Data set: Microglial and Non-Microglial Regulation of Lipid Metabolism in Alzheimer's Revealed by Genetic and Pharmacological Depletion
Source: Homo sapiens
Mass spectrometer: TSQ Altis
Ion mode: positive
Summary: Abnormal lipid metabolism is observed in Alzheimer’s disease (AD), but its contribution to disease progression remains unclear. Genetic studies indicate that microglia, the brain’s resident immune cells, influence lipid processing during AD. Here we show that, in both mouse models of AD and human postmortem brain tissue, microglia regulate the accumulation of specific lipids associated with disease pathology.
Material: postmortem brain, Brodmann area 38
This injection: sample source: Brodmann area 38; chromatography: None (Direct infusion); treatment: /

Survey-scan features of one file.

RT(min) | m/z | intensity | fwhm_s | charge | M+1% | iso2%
5.18 | 640.0 | 6.3e5 | 262 | - | - | -
5.18 | 650.1 | 6.2e5 | 8 | - | - | -
5.18 | 876.0 | 5.7e5 | 260 | 1 | 48 | -
5.18 | 650.9 | 5.0e5 | 10 | - | - | -
5.18 | 602.6 | 4.6e5 | 5 | - | - | -
5.18 | 865.6 | 4.2e5 | 291 | 1 | 76 | -
5.20 | 621.0 | 9.3e5 | 303 | - | - | -
5.20 | 723.9 | 8.1e5 | 15 | - | - | -
5.20 | 626.6 | 7.1e5 | 6 | - | - | -
5.20 | 697.8 | 6.3e5 | 7 | - | - | -
5.20 | 779.1 | 5.1e5 | 10 | - | - | -
5.20 | 883.3 | 5.0e5 | 5 | - | - | -
5.20 | 658.4 | 4.8e5 | 8 | - | - | -
5.20 | 884.3 | 4.8e5 | 14 | - | - | -
5.20 | 648.0 | 4.7e5 | 10 | - | - | -
5.21 | 696.1 | 8.7e5 | 10 | 1 | 45 | -
5.21 | 651.9 | 7.9e5 | 14 | - | - | -
5.21 | 612.2 | 6.4e5 | 15 | - | - | -
5.21 | 879.5 | 5.9e5 | 6 | - | - | -
5.21 | 880.5 | 5.5e5 | 10 | - | - | -
5.21 | 687.8 | 4.0e5 | 257 | - | - | -
5.22 | 625.1 | 7.3e5 | 13 | - | - | -
5.22 | 684.8 | 6.4e5 | 8 | - | - | -
5.22 | 657.7 | 5.2e5 | 13 | - | - | -
5.22 | 633.2 | 5.1e5 | 14 | - | - | -
5.22 | 838.2 | 4.2e5 | 10 | - | - | -
5.24 | 675.5 | 6.9e5 | 14 | - | - | -
5.24 | 702.9 | 5.6e5 | 17 | - | - | -
5.24 | 775.1 | 5.5e5 | 14 | - | - | -
5.24 | 663.8 | 4.8e5 | 275 | - | - | -
5.25 | 747.1 | 7.4e5 | 9 | - | - | -
5.25 | 673.8 | 7.1e5 | 14 | - | - | -
5.25 | 728.2 | 6.0e5 | 10 | - | - | -
5.25 | 824.4 | 5.8e5 | 9 | - | - | -
5.25 | 686.6 | 5.5e5 | 8 | - | - | -
5.25 | 620.0 | 5.2e5 | 262 | - | - | -
5.25 | 658.8 | 4.7e5 | 6 | - | - | -
5.25 | 663.0 | 4.1e5 | 10 | - | - | -
5.26 | 723.5 | 1.4e6 | 8 | - | - | -
5.26 | 634.1 | 7.9e5 | 16 | - | - | -
5.26 | 694.8 | 7.3e5 | 6 | - | - | -
5.26 | 754.9 | 6.9e5 | 10 | - | - | -
5.26 | 776.9 | 4.9e5 | 10 | - | - | -
5.26 | 915.3 | 4.3e5 | 9 | - | - | -
5.26 | 964.9 | 4.0e5 | 10 | - | - | -
5.26 | 902.8 | 3.9e5 | 286 | - | - | -
5.28 | 689.0 | 8.5e5 | 13 | - | - | -
5.28 | 700.6 | 7.9e5 | 278 | - | - | -
5.28 | 630.0 | 7.7e5 | 261 | - | - | -
5.28 | 612.9 | 5.2e5 | 10 | - | - | -
5.28 | 643.6 | 4.9e5 | 6 | - | - | -
5.28 | 702.1 | 4.8e5 | 13 | - | - | -
5.28 | 623.1 | 4.5e5 | 11 | - | - | -
5.29 | 783.7 | 7.9e5 | 6 | - | - | -
5.29 | 654.9 | 7.1e5 | 9 | - | - | -
5.29 | 748.1 | 7.0e5 | 302 | - | - | -
5.29 | 644.3 | 6.4e5 | 4 | - | - | -
5.29 | 610.1 | 5.4e5 | 7 | - | - | -
5.29 | 676.8 | 5.3e5 | 17 | - | - | -
5.29 | 629.0 | 4.7e5 | 11 | - | - | -
5.29 | 619.0 | 4.1e5 | 14 | - | - | -
5.30 | 614.9 | 5.2e5 | 11 | - | - | -
5.30 | 897.0 | 4.3e5 | 283 | - | - | -
5.32 | 757.8 | 9.3e5 | 16 | - | - | -
5.32 | 643.0 | 6.4e5 | 9 | - | - | -
5.32 | 750.0 | 4.9e5 | 12 | - | - | -
5.32 | 989.3 | 4.3e5 | 3 | - | - | -
5.33 | 780.8 | 7.6e5 | 8 | - | - | -
5.33 | 720.1 | 5.6e5 | 13 | - | - | -
5.33 | 657.9 | 5.5e5 | 6 | - | - | -
5.58 | 970.5 | 9.4e6 | 18 | 1 | 74 | -
5.58 | 717.5 | 4.1e6 | 18 | 1 | 61 | -
5.58 | 874.6 | 3.8e6 | 18 | 1 | 63 | -
5.58 | 895.4 | 2.4e6 | 17 | 1 | 68 | -
5.58 | 896.3 | 2.3e6 | 19 | - | - | -
5.58 | 998.7 | 1.7e6 | 20 | 1 | 44 | -
5.58 | 886.5 | 1.7e6 | 18 | 1 | 83 | -
5.58 | 984.6 | 1.4e6 | 19 | 1 | 67 | -
5.58 | 952.7 | 1.1e6 | 20 | - | - | -
5.58 | 872.6 | 1.0e6 | 21 | - | - | -
5.58 | 858.7 | 1.0e6 | 20 | - | - | -
5.58 | 983.6 | 9.9e5 | 19 | - | - | -
5.58 | 997.6 | 9.6e5 | 20 | - | - | -
5.58 | 828.2 | 8.8e5 | 21 | - | - | -
5.58 | 956.6 | 8.5e5 | 19 | - | - | -
5.58 | 927.7 | 7.3e5 | 22 | - | - | -
5.58 | 967.7 | 7.2e5 | 21 | - | - | -
5.58 | 979.5 | 6.9e5 | 20 | 1 | 82 | -
5.58 | 975.6 | 6.6e5 | 21 | - | - | -
5.58 | 981.7 | 5.7e5 | 23 | - | - | -
5.58 | 936.7 | 5.6e5 | 23 | - | - | -
5.58 | 964.4 | 4.8e5 | 24 | - | - | -
5.58 | 976.9 | 4.4e5 | 21 | - | - | -
5.60 | 732.4 | 4.8e7 | 17 | 1 | 48 | 18
5.60 | 685.3 | 1.5e7 | 18 | 1 | 44 | 23
5.60 | 745.4 | 1.5e7 | 18 | 1 | 58 | -
5.60 | 613.5 | 1.4e7 | 18 | 1 | 42 | 20
5.60 | 657.5 | 1.3e7 | 18 | 1 | 47 | 24
5.60 | 701.5 | 1.2e7 | 17 | 1 | 50 | -
5.60 | 714.3 | 1.1e7 | 17 | 1 | 54 | -
5.60 | 705.5 | 9.1e6 | 18 | 1 | 52 | 25
5.60 | 789.6 | 8.0e6 | 18 | 1 | 56 | 29
5.60 | 667.3 | 7.0e6 | 19 | 1 | 57 | -
5.60 | 749.6 | 6.4e6 | 3 | - | - | -
5.60 | 721.5 | 6.0e6 | 18 | 1 | 52 | -
5.60 | 703.5 | 4.6e6 | 18 | - | - | -
5.60 | 727.3 | 4.5e6 | 18 | 1 | 63 | -
5.60 | 673.4 | 4.5e6 | 17 | - | - | -
5.60 | 833.7 | 4.4e6 | 18 | 1 | 56 | 28
5.60 | 761.6 | 4.3e6 | 18 | 1 | 64 | -
5.60 | 765.6 | 4.2e6 | 19 | - | - | -
5.60 | 627.4 | 4.2e6 | 19 | 1 | 63 | -
5.60 | 752.5 | 4.1e6 | 19 | 1 | 61 | -
5.60 | 831.6 | 3.9e6 | 18 | 1 | 69 | -
5.60 | 751.5 | 3.9e6 | 18 | - | - | -
5.60 | 793.6 | 3.8e6 | 20 | - | - | -
5.60 | 605.4 | 3.7e6 | 20 | 1 | 57 | -
5.60 | 782.6 | 3.7e6 | 19 | 1 | 61 | -
5.60 | 700.5 | 3.7e6 | 4 | - | - | -
5.60 | 607.4 | 3.6e6 | 19 | 1 | 51 | -
5.60 | 704.4 | 3.5e6 | 18 | - | - | -
5.60 | 737.6 | 3.4e6 | 20 | - | - | -
5.60 | 759.5 | 3.4e6 | 18 | - | - | -
5.60 | 710.4 | 3.1e6 | 19 | - | - | -
5.60 | 711.4 | 2.8e6 | 18 | - | - | -
5.60 | 774.5 | 2.8e6 | 20 | 1 | 74 | -
5.60 | 923.5 | 2.8e6 | 18 | 1 | 64 | -
5.60 | 689.4 | 2.7e6 | 18 | 1 | 52 | -
5.60 | 719.5 | 2.7e6 | 18 | 1 | 72 | -
5.60 | 810.6 | 2.7e6 | 20 | 1 | 58 | -
5.60 | 777.5 | 2.6e6 | 20 | 1 | 59 | -
5.60 | 763.5 | 2.6e6 | 18 | - | - | -
5.60 | 945.8 | 2.5e6 | 34 | 1 | 62 | -
5.60 | 860.6 | 2.5e6 | 18 | 1 | 67 | -
5.60 | 877.6 | 2.5e6 | 18 | 1 | 62 | -
5.60 | 709.5 | 2.5e6 | 19 | - | - | -
5.60 | 723.5 | 2.4e6 | 18 | 1 | 70 | -
5.60 | 660.5 | 2.4e6 | 20 | - | - | -
5.60 | 708.6 | 2.4e6 | 19 | - | - | -
5.60 | 803.6 | 2.4e6 | 19 | 1 | 66 | -
5.60 | 691.3 | 2.4e6 | 18 | - | - | -
5.60 | 729.4 | 2.4e6 | 21 | 1 | 52 | -
5.60 | 730.5 | 2.4e6 | 18 | - | - | -
5.60 | 758.5 | 2.4e6 | 19 | - | - | -
5.60 | 647.6 | 2.3e6 | 18 | 1 | 62 | -
5.60 | 969.3 | 2.3e6 | 18 | - | - | -
5.60 | 676.5 | 2.3e6 | 18 | - | - | -
5.60 | 809.6 | 2.2e6 | 19 | - | - | -
5.60 | 805.6 | 2.2e6 | 18 | 1 | 71 | -
5.60 | 897.4 | 2.2e6 | 18 | 1 | 32 | -
5.60 | 837.6 | 2.1e6 | 18 | 1 | 82 | -
5.60 | 754.6 | 2.0e6 | 18 | 1 | 77 | -
5.60 | 757.5 | 2.0e6 | 20 | - | - | -
5.60 | 683.4 | 2.0e6 | 18 | - | - | -
5.60 | 902.6 | 2.0e6 | 18 | 1 | 64 | -
5.60 | 773.5 | 2.0e6 | 18 | - | - | -
5.60 | 743.6 | 1.9e6 | 19 | - | - | -
5.60 | 620.5 | 1.9e6 | 18 | - | - | -
5.60 | 731.4 | 1.8e6 | 18 | - | - | -
5.60 | 817.7 | 1.8e6 | 22 | - | - | -
5.60 | 725.5 | 1.8e6 | 19 | 1 | 72 | -
5.60 | 821.2 | 1.7e6 | 19 | 1 | 77 | -
5.60 | 847.6 | 1.7e6 | 18 | 1 | 78 | -
5.60 | 698.6 | 1.7e6 | 19 | - | - | -
5.60 | 666.4 | 1.7e6 | 20 | - | - | -
5.60 | 819.7 | 1.7e6 | 21 | - | - | -
5.60 | 771.5 | 1.7e6 | 19 | - | - | -
5.60 | 929.8 | 1.7e6 | 22 | 1 | 77 | -
5.60 | 785.6 | 1.6e6 | 19 | - | - | -
5.60 | 942.6 | 1.6e6 | 18 | 1 | 89 | -
5.60 | 859.5 | 1.6e6 | 18 | - | - | -
5.60 | 781.6 | 1.6e6 | 19 | - | - | -
5.60 | 815.6 | 1.6e6 | 21 | - | - | -
5.60 | 988.6 | 1.5e6 | 19 | 1 | 75 | -
5.60 | 849.6 | 1.5e6 | 18 | 1 | 69 | -
5.60 | 800.6 | 1.5e6 | 21 | - | - | -
5.60 | 756.6 | 1.4e6 | 20 | - | - | -
5.60 | 823.5 | 1.4e6 | 20 | 1 | 79 | -
5.60 | 921.7 | 1.4e6 | 18 | 1 | 57 | -
5.60 | 842.6 | 1.4e6 | 20 | 1 | 69 | -
5.60 | 894.9 | 1.4e6 | 18 | - | - | -
5.60 | 801.6 | 1.4e6 | 19 | - | - | -
5.60 | 853.6 | 1.3e6 | 18 | 1 | 74 | -
5.60 | 915.6 | 1.3e6 | 20 | 1 | 62 | -
5.60 | 830.5 | 1.3e6 | 19 | - | - | -
5.60 | 881.6 | 1.3e6 | 18 | 1 | 61 | -
5.60 | 905.6 | 1.2e6 | 19 | 1 | 77 | -
5.60 | 899.5 | 1.2e6 | 18 | 1 | 81 | -
5.60 | 846.5 | 1.2e6 | 21 | - | - | -
5.60 | 825.6 | 1.2e6 | 20 | - | - | -
5.60 | 856.6 | 1.2e6 | 19 | - | - | -
5.60 | 836.6 | 1.1e6 | 20 | - | - | -
5.60 | 892.6 | 1.1e6 | 19 | - | - | -
5.60 | 857.6 | 1.0e6 | 19 | - | - | -
5.60 | 845.6 | 1.0e6 | 19 | - | - | -
5.60 | 826.6 | 1.0e6 | 20 | - | - | -
5.60 | 873.6 | 1.0e6 | 18 | - | - | -
5.60 | 941.6 | 1.0e6 | 18 | - | - | -
5.60 | 891.6 | 9.6e5 | 19 | - | - | -
5.60 | 957.6 | 9.6e5 | 19 | 1 | 65 | -
